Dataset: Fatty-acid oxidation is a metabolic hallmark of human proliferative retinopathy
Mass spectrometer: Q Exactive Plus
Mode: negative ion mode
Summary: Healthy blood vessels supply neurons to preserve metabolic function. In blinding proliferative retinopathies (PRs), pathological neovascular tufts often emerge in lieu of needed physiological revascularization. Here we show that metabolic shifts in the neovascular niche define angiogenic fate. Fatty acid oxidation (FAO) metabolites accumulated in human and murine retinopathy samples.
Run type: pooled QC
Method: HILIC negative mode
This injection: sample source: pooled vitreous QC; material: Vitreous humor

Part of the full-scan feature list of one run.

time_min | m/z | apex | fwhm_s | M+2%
0.35 | 94.981 | 3.5e6 | 1 | -
0.36 | 90.986 | 2.5e6 | 2 | 4
0.36 | 141.017 | 1.3e7 | 41 | -
0.36 | 108.996 | 1.0e7 | 20 | -
0.36 | 94.981 | 3.8e6 | 1 | -
0.36 | 76.970 | 3.2e6 | 2 | -
0.36 | 212.075 | 1.2e8 | 139 | 5
0.37 | 90.986 | 2.5e6 | 2 | 4
0.41 | 76.970 | 2.8e6 | 1 | -
0.41 | 168.963 | 2.4e6 | 15 | -
0.42 | 76.970 | 2.3e6 | 1 | -
0.43 | 156.013 | 3.8e6 | 22 | -
0.43 | 94.981 | 3.6e6 | 4 | -
0.44 | 90.986 | 2.1e6 | 2 | -
0.44 | 200.990 | 3.8e6 | 57 | -
0.44 | 89.024 | 2.1e6 | 3 | -
0.49 | 90.986 | 2.1e6 | 3 | -
0.51 | 94.981 | 3.4e6 | 4 | -
0.53 | 94.981 | 3.3e6 | 1 | -
0.54 | 76.970 | 2.5e6 | 3 | -
0.55 | 94.981 | 3.5e6 | 2 | -
0.60 | 76.970 | 2.6e6 | 4 | -
0.61 | 94.981 | 3.5e6 | 4 | -
0.65 | 94.981 | 3.4e6 | 2 | -
0.65 | 76.970 | 2.5e6 | 2 | -
0.69 | 94.981 | 3.2e6 | 3 | -
0.72 | 94.981 | 3.3e6 | 1 | -
0.74 | 172.958 | 8.9e6 | 64 | -
0.74 | 186.974 | 1.1e7 | 62 | -
0.74 | 94.981 | 3.5e6 | 1 | -
0.76 | 285.047 | 2.3e6 | 59 | -
0.80 | 168.963 | 2.3e6 | 45 | -
0.82 | 94.981 | 3.3e6 | 4 | -
0.83 | 154.948 | 3.4e6 | 63 | -
0.87 | 76.970 | 2.5e6 | 8 | -
0.89 | 94.981 | 3.4e6 | 4 | -
0.89 | 76.970 | 2.4e6 | 1 | -
0.94 | 76.970 | 2.4e6 | 1 | -
0.96 | 108.996 | 8.3e6 | 27 | -
0.96 | 94.981 | 3.5e6 | 4 | -
0.96 | 90.986 | 2.0e6 | 3 | -
1.00 | 94.981 | 3.2e6 | 2 | -
1.02 | 175.043 | 6.1e7 | 67 | 4
1.03 | 207.070 | 2.1e7 | 70 | -
1.03 | 193.054 | 7.9e6 | 71 | -
1.03 | 176.043 | 2.9e6 | 66 | -
1.03 | 94.981 | 2.9e6 | 2 | -
1.03 | 451.330 | 4.3e6 | 7 | 3
1.04 | 141.017 | 1.5e7 | 20 | -
1.04 | 510.312 | 2.5e6 | 9 | 4
1.08 | 285.182 | 5.3e6 | 12 | -
1.08 | 94.981 | 2.7e6 | 4 | -
1.13 | 94.981 | 2.6e6 | 1 | -
1.14 | 108.996 | 6.6e6 | 2 | -
1.16 | 94.981 | 3.4e6 | 2 | -
1.18 | 225.161 | 2.4e7 | 14 | 1
1.19 | 76.970 | 3.4e6 | 13 | -
1.19 | 89.024 | 2.6e6 | 1 | -
1.19 | 100.934 | 2.1e6 | 1 | -
1.22 | 151.051 | 2.6e6 | 11 | -
1.22 | 76.970 | 4.2e6 | 2 | -
1.23 | 90.986 | 3.0e6 | 3 | -
1.24 | 89.024 | 2.5e6 | 1 | -
1.26 | 94.981 | 6.4e6 | 6 | -
1.26 | 100.934 | 2.2e6 | 4 | -
1.26 | 112.052 | 2.3e7 | 4 | -
1.26 | 150.056 | 6.3e6 | 10 | -
1.27 | 108.996 | 1.6e7 | 7 | -
1.29 | 100.934 | 2.3e6 | 3 | -
1.29 | 129.061 | 1.5e7 | 11 | -
1.30 | 76.970 | 5.1e6 | 4 | -
1.32 | 89.024 | 3.1e6 | 5 | -
1.33 | 112.052 | 3.2e7 | 5 | -
1.33 | 108.996 | 1.8e7 | 4 | -
1.33 | 94.981 | 6.1e6 | 5 | -
1.33 | 76.970 | 5.1e6 | 6 | -
1.33 | 90.986 | 3.6e6 | 5 | -
1.33 | 123.012 | 3.3e6 | 13 | -
1.33 | 245.078 | 3.3e6 | 13 | -
1.33 | 100.934 | 2.6e6 | 8 | -
1.35 | 94.981 | 6.0e6 | 2 | -
1.35 | 90.986 | 3.7e6 | 4 | -
1.35 | 89.024 | 3.5e6 | 2 | -
1.35 | 101.024 | 2.3e6 | 4 | -
1.36 | 89.024 | 3.6e6 | 2 | -
1.36 | 163.061 | 3.9e7 | 4 | -
1.36 | 112.052 | 3.3e7 | 5 | -
1.37 | 165.077 | 3.7e6 | 15 | -
1.37 | 121.051 | 2.1e6 | 4 | -
1.39 | 89.024 | 3.2e6 | 1 | -
1.40 | 163.061 | 4.3e7 | 13 | 1
1.40 | 223.028 | 5.8e6 | 18 | -
1.40 | 76.970 | 3.3e6 | 2 | -
1.40 | 101.024 | 2.6e6 | 4 | -
1.42 | 90.986 | 2.0e6 | 8 | -
1.42 | 223.082 | 1.6e7 | 17 | -
1.45 | 101.024 | 2.3e6 | 1 | -
1.46 | 89.024 | 3.0e6 | 2 | -
1.47 | 209.067 | 3.1e6 | 16 | -
1.49 | 327.130 | 7.3e6 | 13 | -
